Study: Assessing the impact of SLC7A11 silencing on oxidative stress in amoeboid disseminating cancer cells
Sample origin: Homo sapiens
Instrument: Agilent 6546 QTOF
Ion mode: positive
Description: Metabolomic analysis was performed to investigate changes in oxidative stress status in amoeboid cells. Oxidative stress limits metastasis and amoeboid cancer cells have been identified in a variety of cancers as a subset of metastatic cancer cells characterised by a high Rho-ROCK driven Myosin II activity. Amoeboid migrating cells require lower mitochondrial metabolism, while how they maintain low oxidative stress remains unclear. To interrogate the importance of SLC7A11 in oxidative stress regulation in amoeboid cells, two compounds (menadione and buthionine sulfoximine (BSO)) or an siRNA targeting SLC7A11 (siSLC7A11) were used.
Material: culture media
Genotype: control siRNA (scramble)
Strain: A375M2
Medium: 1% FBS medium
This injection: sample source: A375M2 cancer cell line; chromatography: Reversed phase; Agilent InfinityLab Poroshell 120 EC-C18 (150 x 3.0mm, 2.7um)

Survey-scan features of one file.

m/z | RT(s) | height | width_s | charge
187.095 | 583 | 2.4e4 | 5 | -
253.116 | 583 | 2.4e4 | 6 | -
174.183 | 583 | 2.3e4 | 5 | -
498.153 | 583 | 2.1e4 | 7 | 1
323.034 | 583 | 1.3e4 | 7 | -
341.165 | 583 | 1.2e4 | 5 | -
813.038 | 583 | 1.0e4 | 19 | -
503.161 | 583 | 1.0e4 | 11 | -
476.302 | 583 | 8.3e3 | 5 | -
350.118 | 583 | 8.2e3 | 5 | -
223.069 | 583 | 7.6e3 | 6 | -
550.178 | 583 | 7.3e3 | 8 | -
255.078 | 583 | 6.7e3 | 5 | -
337.082 | 583 | 6.6e3 | 7 | -
930.888 | 583 | 6.0e3 | 4 | -
746.199 | 584 | 1.4e4 | 6 | -
407.023 | 584 | 9.8e3 | 18 | -
802.213 | 584 | 8.9e3 | 5 | -
194.115 | 584 | 8.8e3 | 5 | -
623.544 | 584 | 7.4e3 | 6 | -
802.413 | 584 | 7.4e3 | 5 | -
766.813 | 584 | 7.3e3 | 4 | -
802.615 | 584 | 7.0e3 | 5 | -
668.847 | 584 | 6.8e3 | 5 | -
1002.765 | 584 | 6.3e3 | 4 | -
240.121 | 585 | 3.1e4 | 5 | -
415.117 | 585 | 2.2e4 | 11 | 1
464.170 | 585 | 2.2e4 | 5 | -
213.072 | 585 | 1.4e4 | 6 | -
486.151 | 585 | 1.2e4 | 6 | -
235.072 | 585 | 9.4e3 | 5 | -
801.551 | 585 | 8.4e3 | 5 | -
565.156 | 585 | 7.5e3 | 11 | -
923.464 | 585 | 7.4e3 | 7 | -
894.440 | 585 | 6.5e3 | 4 | -
935.088 | 585 | 6.5e3 | 9 | -
301.061 | 585 | 6.5e3 | 4 | -
555.217 | 585 | 6.1e3 | 4 | -
502.163 | 586 | 3.1e4 | 12 | -
706.207 | 586 | 2.4e4 | 10 | 1
180.062 | 586 | 2.2e4 | 22 | -
621.210 | 586 | 1.4e4 | 6 | 1
570.322 | 586 | 1.4e4 | 4 | -
446.159 | 586 | 1.2e4 | 5 | -
316.976 | 586 | 1.1e4 | 6 | -
247.072 | 586 | 9.6e3 | 16 | -
663.192 | 586 | 8.6e3 | 10 | -
470.090 | 586 | 6.6e3 | 16 | -
973.041 | 586 | 6.6e3 | 10 | -
769.727 | 586 | 6.5e3 | 5 | -
169.074 | 587 | 1.7e4 | 5 | -
351.573 | 587 | 1.2e4 | 10 | -
322.993 | 587 | 8.6e3 | 5 | -
882.448 | 587 | 8.3e3 | 5 | -
1103.061 | 587 | 7.1e3 | 4 | -
890.131 | 587 | 6.6e3 | 5 | -
878.102 | 587 | 6.2e3 | 9 | -
283.072 | 588 | 2.9e4 | 9 | -
528.273 | 588 | 2.1e4 | 5 | 1
619.410 | 588 | 1.4e4 | 6 | -
882.654 | 588 | 1.2e4 | 5 | -
180.928 | 588 | 1.2e4 | 22 | -
212.087 | 588 | 9.9e3 | 6 | -
882.850 | 588 | 9.1e3 | 5 | -
109.942 | 588 | 6.7e3 | 21 | -
889.459 | 588 | 6.0e3 | 4 | 1
215.123 | 589 | 1.1e4 | 9 | -
298.867 | 589 | 8.1e3 | 12 | -
671.052 | 589 | 6.6e3 | 5 | -
681.355 | 589 | 6.0e3 | 7 | -
686.175 | 590 | 4.6e4 | 9 | 1
666.192 | 590 | 3.2e4 | 10 | 1
209.126 | 590 | 2.2e4 | 5 | -
102.924 | 590 | 2.1e4 | 22 | -
428.825 | 590 | 1.3e4 | 22 | -
425.272 | 590 | 1.1e4 | 9 | -
723.234 | 590 | 9.0e3 | 17 | -
249.155 | 590 | 8.1e3 | 22 | -
778.262 | 590 | 6.9e3 | 6 | -
778.551 | 590 | 6.8e3 | 6 | -
535.151 | 590 | 6.7e3 | 10 | -
603.316 | 590 | 6.4e3 | 5 | -
903.969 | 590 | 6.1e3 | 4 | 3
904.473 | 590 | 6.0e3 | 8 | -
458.120 | 591 | 1.5e4 | 43 | 1
198.939 | 591 | 1.4e4 | 23 | -
300.214 | 591 | 1.2e4 | 5 | -
775.261 | 591 | 1.1e4 | 6 | -
678.481 | 591 | 1.1e4 | 7 | -
775.404 | 591 | 1.0e4 | 7 | -
495.237 | 591 | 1.0e4 | 6 | 1
904.137 | 591 | 9.6e3 | 6 | -
196.915 | 591 | 9.5e3 | 21 | -
678.607 | 591 | 9.3e3 | 6 | -
140.949 | 591 | 7.7e3 | 22 | -
702.141 | 591 | 7.5e3 | 10 | -
678.354 | 591 | 7.4e3 | 7 | -
818.898 | 591 | 7.1e3 | 4 | -
678.231 | 591 | 6.9e3 | 4 | 2
775.549 | 591 | 6.7e3 | 6 | -
122.070 | 591 | 6.2e3 | 16 | -
778.405 | 591 | 6.0e3 | 7 | -
158.959 | 592 | 3.9e4 | 23 | -
413.247 | 592 | 3.8e4 | 6 | 1
343.127 | 592 | 7.6e3 | 5 | -
309.127 | 592 | 7.4e3 | 23 | -
740.805 | 592 | 6.7e3 | 10 | -
646.183 | 593 | 4.0e4 | 7 | 1
239.123 | 593 | 1.2e4 | 7 | -
520.328 | 593 | 8.9e3 | 5 | -
740.521 | 593 | 7.8e3 | 4 | -
740.814 | 593 | 7.5e3 | 6 | -
694.987 | 593 | 7.5e3 | 6 | 3
740.666 | 593 | 7.2e3 | 6 | -
1041.977 | 593 | 7.0e3 | 4 | 2
743.949 | 593 | 6.5e3 | 4 | -
740.952 | 593 | 6.4e3 | 5 | -
863.775 | 593 | 6.3e3 | 5 | 3
146.026 | 594 | 4.5e4 | 5 | -
303.074 | 594 | 2.9e4 | 5 | -
951.055 | 594 | 1.3e4 | 6 | -
334.219 | 594 | 1.2e4 | 5 | -
563.233 | 594 | 9.9e3 | 8 | -
744.094 | 594 | 6.7e3 | 6 | -
454.125 | 594 | 6.2e3 | 14 | -
253.116 | 595 | 4.2e4 | 6 | 1
100.020 | 595 | 3.6e4 | 5 | -
605.148 | 595 | 3.0e4 | 7 | 1
323.034 | 595 | 2.5e4 | 6 | 1
225.098 | 595 | 2.2e4 | 5 | -
1121.363 | 595 | 2.0e4 | 4 | 1
484.153 | 595 | 2.0e4 | 6 | -
498.154 | 595 | 2.0e4 | 6 | -
797.074 | 595 | 1.6e4 | 8 | 1
759.125 | 595 | 1.4e4 | 7 | 1
255.077 | 595 | 1.4e4 | 6 | -
781.109 | 595 | 1.4e4 | 19 | 1
308.102 | 595 | 1.3e4 | 5 | -
582.165 | 595 | 1.2e4 | 6 | -
392.124 | 595 | 1.2e4 | 6 | -
558.181 | 595 | 1.1e4 | 6 | -
152.069 | 595 | 1.0e4 | 6 | -
277.559 | 595 | 9.7e3 | 6 | -
1143.342 | 595 | 9.3e3 | 7 | 1
1159.309 | 595 | 9.3e3 | 4 | -
973.033 | 595 | 8.1e3 | 18 | -
319.043 | 595 | 8.1e3 | 16 | -
803.089 | 595 | 7.1e3 | 16 | -
268.554 | 595 | 7.1e3 | 4 | -
309.088 | 595 | 7.0e3 | 5 | -
989.001 | 595 | 6.7e3 | 8 | -
117.930 | 595 | 6.5e3 | 17 | -
307.057 | 595 | 6.2e3 | 6 | -
815.210 | 596 | 1.3e4 | 7 | -
621.114 | 596 | 8.8e3 | 18 | -
627.130 | 596 | 7.4e3 | 18 | -
819.057 | 596 | 6.5e3 | 16 | -
815.412 | 597 | 1.4e4 | 6 | -
815.612 | 597 | 1.2e4 | 5 | -
815.815 | 597 | 9.2e3 | 5 | -
284.108 | 597 | 7.7e3 | 4 | -
169.015 | 597 | 6.8e3 | 11 | -
833.096 | 597 | 6.3e3 | 4 | -
815.013 | 597 | 6.1e3 | 4 | -
175.032 | 598 | 3.1e4 | 8 | -
176.970 | 598 | 2.3e4 | 23 | -
125.026 | 598 | 1.8e4 | 10 | -
382.925 | 598 | 1.4e4 | 11 | -
366.958 | 598 | 1.3e4 | 10 | -
204.132 | 598 | 1.2e4 | 4 | -
126.935 | 598 | 8.0e3 | 12 | -
473.103 | 598 | 7.3e3 | 6 | -
252.863 | 598 | 6.2e3 | 15 | -
130.085 | 599 | 2.3e4 | 5 | -
322.173 | 599 | 2.2e4 | 6 | 1
147.111 | 599 | 1.9e4 | 5 | -
509.214 | 599 | 1.8e4 | 5 | 1
203.079 | 599 | 1.5e4 | 7 | -
284.144 | 599 | 1.2e4 | 5 | -
407.222 | 599 | 9.5e3 | 4 | -
360.120 | 599 | 7.1e3 | 4 | -
189.067 | 599 | 7.0e3 | 5 | -
695.115 | 599 | 6.6e3 | 4 | -
383.167 | 599 | 6.4e3 | 6 | -
110.070 | 599 | 6.4e3 | 5 | -
490.171 | 600 | 3.6e4 | 5 | 1
489.012 | 600 | 2.9e4 | 6 | 1
313.051 | 600 | 2.1e4 | 6 | -
139.085 | 600 | 2.0e4 | 6 | -
247.108 | 600 | 1.9e4 | 5 | -
593.173 | 600 | 1.6e4 | 6 | 1
359.031 | 600 | 1.5e4 | 22 | 1
110.059 | 600 | 1.5e4 | 7 | -
510.993 | 600 | 1.3e4 | 6 | -
202.051 | 600 | 1.3e4 | 6 | -
465.094 | 600 | 1.2e4 | 5 | -
443.112 | 600 | 9.0e3 | 6 | -
207.042 | 600 | 7.4e3 | 5 | -
199.070 | 600 | 7.2e3 | 5 | -
664.974 | 600 | 6.9e3 | 4 | -
615.146 | 600 | 6.5e3 | 5 | -
609.127 | 600 | 6.2e3 | 5 | -
473.035 | 600 | 6.1e3 | 5 | -
361.078 | 601 | 3.6e4 | 6 | -
336.106 | 601 | 3.0e4 | 6 | -
587.146 | 601 | 2.9e4 | 5 | 1
227.100 | 601 | 2.1e4 | 7 | -
217.062 | 601 | 2.1e4 | 7 | -
518.290 | 601 | 1.8e4 | 5 | 1
1038.124 | 601 | 1.7e4 | 8 | 1
220.041 | 601 | 1.1e4 | 7 | -
176.070 | 601 | 1.1e4 | 7 | -
199.106 | 601 | 1.1e4 | 6 | -
157.016 | 601 | 1.0e4 | 10 | -
267.118 | 601 | 9.9e3 | 8 | -
539.262 | 601 | 7.9e3 | 5 | -
295.123 | 601 | 7.8e3 | 5 | -
489.119 | 601 | 7.5e3 | 7 | -
202.030 | 601 | 7.3e3 | 7 | -
153.064 | 601 | 7.2e3 | 5 | -
526.959 | 601 | 6.9e3 | 6 | -
1214.089 | 601 | 6.6e3 | 5 | -
732.490 | 601 | 6.5e3 | 5 | -
311.093 | 601 | 6.1e3 | 6 | -
105.032 | 602 | 3.9e4 | 10 | 1
431.584 | 602 | 2.0e4 | 7 | -
823.213 | 602 | 1.9e4 | 8 | -
536.140 | 602 | 1.9e4 | 5 | -
862.162 | 602 | 1.9e4 | 8 | 1
412.611 | 602 | 1.7e4 | 6 | 2
105.043 | 602 | 1.6e4 | 11 | -
416.224 | 602 | 1.5e4 | 5 | -
218.010 | 602 | 1.4e4 | 9 | -
412.085 | 602 | 1.3e4 | 6 | -
1022.156 | 602 | 1.2e4 | 9 | 1
868.177 | 602 | 1.1e4 | 8 | 1
238.022 | 602 | 9.8e3 | 5 | -
703.127 | 602 | 9.2e3 | 6 | 1
1060.101 | 602 | 8.4e3 | 8 | 1
1146.959 | 602 | 8.0e3 | 5 | 2
1044.138 | 602 | 7.9e3 | 8 | -
788.399 | 602 | 7.8e3 | 4 | -
496.308 | 602 | 7.7e3 | 5 | -
182.050 | 602 | 7.5e3 | 11 | -
538.536 | 602 | 7.2e3 | 5 | -
356.201 | 602 | 6.1e3 | 11 | -
869.175 | 602 | 6.0e3 | 6 | 1
569.190 | 603 | 1.1e4 | 4 | -
447.138 | 603 | 8.9e3 | 8 | -
453.338 | 603 | 8.7e3 | 5 | -
393.972 | 603 | 8.2e3 | 11 | -
564.354 | 603 | 7.2e3 | 4 | -
425.156 | 604 | 1.3e4 | 7 | -
409.178 | 604 | 7.5e3 | 10 | -
573.215 | 605 | 3.1e4 | 6 | 1
887.333 | 605 | 1.5e4 | 7 | 2
890.341 | 605 | 1.3e4 | 7 | 2
474.150 | 605 | 1.3e4 | 7 | -
668.997 | 605 | 1.1e4 | 6 | -
752.272 | 605 | 9.5e3 | 4 | -
211.421 | 605 | 9.1e3 | 5 | -
457.068 | 605 | 9.1e3 | 6 | -
898.326 | 605 | 8.4e3 | 6 | 2
765.143 | 605 | 7.6e3 | 4 | -
888.334 | 605 | 7.5e3 | 7 | -
290.193 | 605 | 6.0e3 | 6 | -
158.116 | 606 | 4.7e4 | 7 | -
125.070 | 606 | 4.3e4 | 6 | -
835.367 | 606 | 4.1e4 | 5 | 1
535.257 | 606 | 3.9e4 | 5 | 1
807.373 | 606 | 3.9e4 | 5 | 1
829.355 | 606 | 3.6e4 | 5 | 1
879.350 | 606 | 3.6e4 | 7 | 2
851.337 | 606 | 3.3e4 | 5 | 1
727.196 | 606 | 3.3e4 | 5 | 1
183.111 | 606 | 3.0e4 | 6 | -
557.244 | 606 | 3.0e4 | 5 | 1
220.933 | 606 | 2.9e4 | 9 | -
868.359 | 606 | 2.6e4 | 6 | 2
493.037 | 606 | 2.6e4 | 7 | 1
138.090 | 606 | 2.4e4 | 7 | -
224.027 | 606 | 2.3e4 | 6 | -
749.175 | 606 | 1.7e4 | 5 | -
141.064 | 606 | 1.7e4 | 7 | -
455.079 | 606 | 1.6e4 | 6 | 1
211.386 | 606 | 1.5e4 | 6 | -
325.121 | 606 | 1.5e4 | 6 | 1
317.085 | 606 | 1.5e4 | 5 | -
647.018 | 606 | 1.5e4 | 6 | -
502.149 | 606 | 1.5e4 | 5 | -
239.137 | 606 | 1.4e4 | 7 | -
176.065 | 606 | 1.3e4 | 4 | -
771.157 | 606 | 1.2e4 | 5 | -
813.377 | 606 | 1.1e4 | 4 | -
281.078 | 606 | 1.1e4 | 6 | -
211.402 | 606 | 1.1e4 | 6 | -
515.019 | 606 | 1.1e4 | 6 | -
774.250 | 606 | 9.6e3 | 5 | -
193.132 | 606 | 9.1e3 | 7 | -
499.052 | 606 | 8.7e3 | 6 | -
144.092 | 606 | 8.6e3 | 6 | -
793.139 | 606 | 8.2e3 | 4 | -
124.074 | 606 | 7.5e3 | 7 | -
730.291 | 606 | 7.3e3 | 5 | -
477.060 | 606 | 7.0e3 | 6 | -
110.095 | 606 | 7.0e3 | 6 | -
1129.456 | 606 | 6.4e3 | 4 | -
425.050 | 606 | 6.2e3 | 4 | -
190.178 | 607 | 1.3e4 | 5 | -
142.157 | 607 | 9.2e3 | 5 | -
591.891 | 607 | 7.3e3 | 7 | 3
457.226 | 608 | 9.6e3 | 5 | -
814.829 | 609 | 2.2e4 | 6 | 2
803.840 | 609 | 1.4e4 | 6 | 2
490.171 | 609 | 1.4e4 | 5 | -
274.105 | 609 | 1.1e4 | 5 | -
635.148 | 609 | 1.0e4 | 15 | 1
825.818 | 609 | 9.5e3 | 5 | 2
822.813 | 609 | 8.8e3 | 6 | 2
454.124 | 609 | 8.5e3 | 7 | -
666.386 | 609 | 7.7e3 | 4 | -
548.878 | 609 | 6.5e3 | 5 | -
476.115 | 610 | 4.6e4 | 6 | 1
217.062 | 610 | 3.9e4 | 6 | -
352.060 | 610 | 3.1e4 | 6 | 1
382.599 | 610 | 2.2e4 | 6 | 2
220.040 | 610 | 2.0e4 | 6 | -
203.080 | 610 | 1.8e4 | 6 | -
202.030 | 610 | 1.6e4 | 6 | -
231.041 | 610 | 1.5e4 | 6 | -
176.069 | 610 | 1.4e4 | 11 | -
763.188 | 610 | 1.2e4 | 11 | -
116.069 | 610 | 1.2e4 | 12 | -
267.075 | 610 | 1.2e4 | 5 | -
130.048 | 610 | 1.1e4 | 7 | -
803.140 | 610 | 1.1e4 | 10 | 1
367.063 | 610 | 9.9e3 | 6 | -
289.097 | 610 | 8.8e3 | 5 | -
806.204 | 610 | 8.6e3 | 7 | -
426.126 | 610 | 8.6e3 | 7 | -
824.118 | 610 | 7.7e3 | 11 | -
533.212 | 610 | 7.6e3 | 10 | -
358.074 | 610 | 7.5e3 | 6 | -
366.958 | 610 | 7.5e3 | 5 | -
189.067 | 610 | 7.1e3 | 5 | -
429.093 | 610 | 7.1e3 | 5 | -
295.071 | 610 | 7.0e3 | 5 | -
508.526 | 610 | 6.4e3 | 12 | -
527.122 | 611 | 2.8e4 | 6 | 1
202.082 | 611 | 2.5e4 | 4 | -
401.572 | 611 | 2.3e4 | 11 | 2
180.035 | 611 | 2.0e4 | 7 | -
643.103 | 611 | 1.7e4 | 7 | 1
808.152 | 611 | 1.5e4 | 11 | 1
962.130 | 611 | 1.5e4 | 10 | 1
122.026 | 611 | 1.1e4 | 6 | -
979.102 | 611 | 1.0e4 | 11 | 1
1000.077 | 611 | 9.5e3 | 11 | -
984.113 | 611 | 9.1e3 | 11 | 1
646.149 | 611 | 7.8e3 | 5 | -
142.031 | 611 | 7.7e3 | 10 | -
402.572 | 611 | 7.5e3 | 5 | -
303.049 | 611 | 7.1e3 | 7 | -
627.125 | 611 | 7.1e3 | 15 | -
468.041 | 611 | 6.9e3 | 5 | -
583.288 | 611 | 6.8e3 | 5 | -
337.050 | 611 | 6.8e3 | 12 | -
133.052 | 611 | 6.7e3 | 11 | -
1016.045 | 611 | 6.7e3 | 9 | -
608.379 | 611 | 6.6e3 | 5 | -
487.116 | 611 | 6.5e3 | 6 | -
390.155 | 612 | 3.7e4 | 5 | 1
180.100 | 612 | 2.4e4 | 5 | -
575.124 | 612 | 1.4e4 | 8 | 1
804.137 | 612 | 6.8e3 | 10 | -
162.090 | 612 | 6.1e3 | 4 | -
302.063 | 614 | 2.0e4 | 6 | -
593.174 | 614 | 1.6e4 | 6 | 1
372.149 | 614 | 7.5e3 | 5 | -
395.211 | 614 | 7.3e3 | 4 | -
1154.060 | 614 | 6.3e3 | 11 | 1
211.419 | 614 | 6.2e3 | 9 | -
336.120 | 614 | 6.1e3 | 9 | -
829.356 | 615 | 1.9e4 | 5 | -
110.974 | 615 | 1.7e4 | 6 | -
455.078 | 615 | 1.4e4 | 7 | 1
211.456 | 615 | 7.4e3 | 4 | -
980.097 | 615 | 6.9e3 | 10 | 1
141.101 | 616 | 4.1e4 | 6 | 1
727.196 | 616 | 3.0e4 | 5 | 1
802.138 | 616 | 2.6e4 | 10 | -
978.099 | 616 | 2.6e4 | 10 | -
835.368 | 616 | 2.6e4 | 4 | 1
535.258 | 616 | 2.5e4 | 5 | 1
493.037 | 616 | 2.5e4 | 8 | -
579.232 | 616 | 2.4e4 | 5 | -
557.245 | 616 | 2.3e4 | 4 | -
807.374 | 616 | 2.2e4 | 4 | 1
573.215 | 616 | 1.7e4 | 5 | -
851.337 | 616 | 1.6e4 | 4 | -
